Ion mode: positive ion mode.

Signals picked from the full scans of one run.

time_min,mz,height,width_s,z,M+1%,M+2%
0.72,265.925,7.3e1,4,-,-,-
0.72,149.952,6.5e1,4,-,-,-
0.72,643.842,6.3e1,2,-,-,-
0.72,199.939,6.2e1,3,-,-,-
0.72,526.881,6.1e1,3,-,-,-
0.72,110.263,5.4e1,3,-,-,-
0.72,427.884,5.1e1,3,-,-,-
0.72,151.948,5.0e1,4,-,-,-
0.72,415.860,4.5e1,4,-,-,-
0.72,267.924,4.1e1,3,-,-,-
0.72,153.032,3.7e1,3,-,-,-
0.72,468.859,3.5e1,2,-,-,-
0.72,110.310,3.3e1,3,-,-,-
0.72,203.970,3.3e1,2,-,-,-
0.72,116.985,3.2e1,4,-,-,-
0.73,123.040,6.9e1,4,-,-,-
0.73,239.959,6.0e1,4,-,-,-
0.73,132.998,5.6e1,3,-,-,-
0.73,240.906,5.4e1,3,-,-,-
0.73,129.022,5.4e1,4,-,-,-
0.73,130.016,4.9e1,3,-,-,-
0.73,226.988,4.6e1,4,-,-,-
0.73,670.804,4.0e1,2,-,-,-
0.74,156.015,3.2e1,4,-,-,-
0.78,462.751,9.4e1,2,-,-,-
0.79,294.838,1.3e2,2,-,-,-
0.79,927.462,8.5e1,4,-,-,-
0.80,963.454,7.6e1,3,-,-,-
0.84,411.765,1.3e2,2,-,-,-
0.84,446.743,1.2e2,3,-,-,-
0.84,275.840,1.2e2,2,-,-,-
0.84,131.052,8.4e1,4,-,-,-
0.85,105.110,1.3e2,4,-,-,-
0.85,104.355,1.0e2,2,-,-,-
0.85,104.400,6.1e1,2,-,-,-
0.85,604.984,6.0e1,4,-,-,-
0.85,298.984,4.0e1,4,-,-,-
0.86,102.053,7.6e1,4,-,-,-
0.91,228.046,4.9e1,3,-,-,-
0.92,427.077,9.8e1,3,-,-,-
0.92,323.067,5.9e1,5,-,-,-
0.92,798.045,4.1e1,4,-,-,-
0.93,261.029,1.3e2,3,-,-,-
0.93,263.081,1.3e2,6,-,-,-
0.93,570.084,1.3e2,2,-,-,-
0.93,461.132,1.2e2,3,-,-,-
0.93,377.037,1.2e2,2,-,-,-
0.93,103.020,1.2e2,2,-,-,-
0.93,145.049,1.1e2,3,-,-,-
0.93,379.046,4.5e1,5,-,-,-
0.93,143.030,4.1e1,6,-,-,-
0.93,174.039,4.0e1,3,-,-,-
0.93,303.022,3.8e1,2,-,-,-
0.94,774.048,1.1e2,3,-,-,-
0.94,279.040,1.0e2,4,-,-,-
0.94,705.069,8.2e1,5,-,-,-
0.94,360.139,7.3e1,3,-,-,-
0.94,899.935,7.3e1,3,-,-,-
0.94,476.137,7.0e1,2,-,-,-
0.94,163.058,6.7e1,3,-,-,-
0.94,124.039,6.6e1,2,-,-,-
0.94,900.955,6.4e1,3,-,-,-
0.94,776.044,6.3e1,2,-,-,-
0.94,744.054,5.9e1,3,-,-,-
0.94,695.055,5.7e1,2,-,-,-
0.94,177.039,5.7e1,2,-,-,-
0.94,600.121,5.3e1,3,-,-,-
0.94,115.037,5.1e1,8,-,-,-
0.94,141.016,5.0e1,2,-,-,-
0.94,157.011,5.0e1,22,-,-,-
0.94,219.982,4.8e1,3,-,-,-
0.94,917.994,4.2e1,3,-,-,-
0.94,483.084,3.9e1,2,-,-,-
0.94,837.090,3.7e1,4,-,-,-
0.94,854.970,3.7e1,3,-,-,-
0.95,938.899,8.6e1,4,-,-,-
0.95,336.039,7.7e1,4,-,-,-
0.95,892.922,7.3e1,2,-,-,-
0.95,448.144,6.6e1,4,-,-,-
0.95,822.035,5.8e1,3,-,-,-
0.95,189.037,5.3e1,4,-,-,-
0.95,608.041,4.4e1,3,-,-,-
0.95,106.049,3.5e1,8,-,-,-
0.96,455.946,5.1e1,5,-,-,-
0.96,130.085,4.7e1,2,-,-,-
0.96,133.058,4.2e1,5,-,-,-
0.97,174.887,3.5e1,4,-,-,-
0.98,277.023,9.6e1,9,-,-,-
0.98,460.179,5.5e1,2,-,-,-
0.99,118.084,1.3e2,4,-,-,-
1.01,129.017,3.2e1,5,-,-,-
1.01,141.958,6.5e1,4,-,-,-
1.01,189.036,4.4e1,17,-,-,-
1.02,277.018,7.5e1,3,-,-,-
1.02,494.992,6.3e1,9,-,-,-
1.02,263.081,3.7e1,8,-,-,-
1.03,275.988,3.9e1,4,-,-,-
1.04,318.034,4.8e1,4,-,-,-
1.05,193.926,3.1e1,3,-,-,-
1.07,344.068,5.5e1,3,-,-,-
1.07,131.031,3.7e1,7,-,-,-
1.16,128.952,3.5e1,7,-,-,-
1.17,233.054,5.7e1,4,-,-,-
1.17,311.083,3.3e1,3,-,-,-
1.18,162.021,3.8e1,11,-,-,-
1.22,141.016,4.7e1,6,-,-,-
1.23,124.037,3.6e1,4,-,-,-
1.28,917.964,6.4e1,2,-,-,-
1.28,499.924,4.7e1,5,-,-,-
1.28,598.124,4.1e1,2,-,-,-
1.29,938.905,1.0e2,3,-,-,-
1.29,847.029,1.0e2,2,-,-,-
1.29,805.026,9.4e1,2,-,-,-
1.29,651.137,7.9e1,3,-,-,-
1.29,478.935,7.2e1,3,-,-,-
1.29,424.027,6.2e1,3,-,-,-
1.29,687.121,6.2e1,2,-,-,-
1.29,872.979,5.5e1,2,-,-,-
1.29,368.032,4.9e1,3,-,-,-
1.29,476.939,4.5e1,3,-,-,-
1.29,919.974,3.9e1,2,-,-,-
1.29,542.090,4.1e1,3,-,-,-
1.30,356.145,4.8e1,3,-,-,-
1.31,115.039,4.7e1,3,-,-,-
1.31,205.032,3.6e1,3,-,-,-
1.32,277.022,1.2e2,5,-,-,-
1.32,130.085,9.0e1,5,-,-,-
1.34,263.013,5.5e1,5,-,-,-
1.35,338.093,3.2e1,5,-,-,-
1.38,130.967,3.6e1,7,-,-,-
1.38,332.121,3.3e1,5,-,-,-
1.40,141.957,1.3e2,73,-,-,-
1.41,277.024,1.2e2,14,-,-,-
1.41,332.127,3.6e1,10,-,-,-
1.42,133.030,9.2e1,5,1,10,-
1.42,104.052,3.1e1,6,-,-,-
1.43,340.072,1.0e2,7,-,-,-
1.43,346.034,8.0e1,8,-,-,-
1.45,290.071,4.3e1,7,-,-,-
1.45,251.063,3.8e1,8,-,-,-
1.45,245.051,3.2e1,7,-,-,-
1.45,308.586,8.8e1,4,-,-,-
1.45,362.001,6.0e1,7,-,-,-
1.45,291.059,3.6e1,6,-,-,-
1.46,162.019,1.1e2,8,-,-,-
1.46,346.040,5.8e1,3,-,-,-
1.46,360.992,4.9e1,7,-,-,-
1.47,311.089,6.2e1,4,-,-,-
1.48,664.088,1.2e2,6,-,-,-
1.51,483.082,4.0e1,7,-,-,-
1.51,524.029,3.1e1,4,-,-,-
1.53,307.072,3.2e1,12,-,-,-
1.54,277.028,6.8e1,3,-,-,-
1.55,158.960,7.1e1,16,-,-,-
1.55,158.000,4.4e1,17,-,-,-
1.58,128.950,4.3e1,22,-,-,-
1.61,307.072,4.2e1,7,-,-,-
1.63,228.961,8.7e1,8,-,-,-
1.66,298.007,5.2e1,4,-,-,-
1.66,228.000,4.6e1,8,-,-,-
1.67,228.964,1.0e2,4,-,-,-
1.67,326.959,9.1e1,7,-,-,-
1.67,285.935,4.2e1,5,-,-,-
1.67,308.083,6.9e1,4,-,-,-
1.67,256.961,5.7e1,6,-,-,-
1.68,256.957,5.5e1,8,-,-,-
1.68,215.930,3.8e1,5,-,-,-
1.75,186.954,3.7e1,4,-,-,-
1.82,248.973,3.3e1,5,-,-,-
1.83,173.137,6.2e1,4,-,-,-
1.84,322.096,5.0e1,5,-,-,-
1.84,132.046,5.2e1,6,-,-,-
1.85,248.968,3.3e1,5,-,-,-
1.86,482.085,6.4e1,5,-,-,-
1.88,182.079,1.2e2,5,-,-,-
1.88,355.061,9.4e1,3,-,-,-
1.88,165.052,7.4e1,4,-,-,-
1.88,130.048,7.1e1,4,-,-,-
1.88,538.104,6.5e1,4,-,-,-
1.88,666.035,4.8e1,2,-,-,-
1.88,298.557,4.4e1,4,-,-,-
1.88,101.023,3.7e1,4,-,-,-
1.89,320.074,4.6e1,3,-,-,-
1.89,136.075,3.4e1,3,-,-,-
1.89,170.044,3.5e1,3,-,-,-
1.90,166.068,5.9e1,3,-,-,-
1.90,328.112,3.4e1,5,-,-,-
1.92,332.125,8.6e1,3,-,-,-
1.92,241.151,3.8e1,13,-,-,-
1.94,130.004,3.1e1,5,-,-,-
1.95,414.146,7.0e1,2,-,-,-
1.95,186.955,4.3e1,5,-,-,-
1.95,263.023,3.5e1,3,-,-,-
1.96,613.143,4.8e1,3,-,-,-
2.00,138.089,5.5e1,4,-,-,-
2.00,473.190,9.4e1,2,-,-,-
2.01,143.036,3.3e1,4,-,-,-
2.04,147.341,1.2e2,2,-,-,-
2.04,147.394,7.7e1,3,-,-,-
2.04,499.179,5.7e1,4,-,-,-
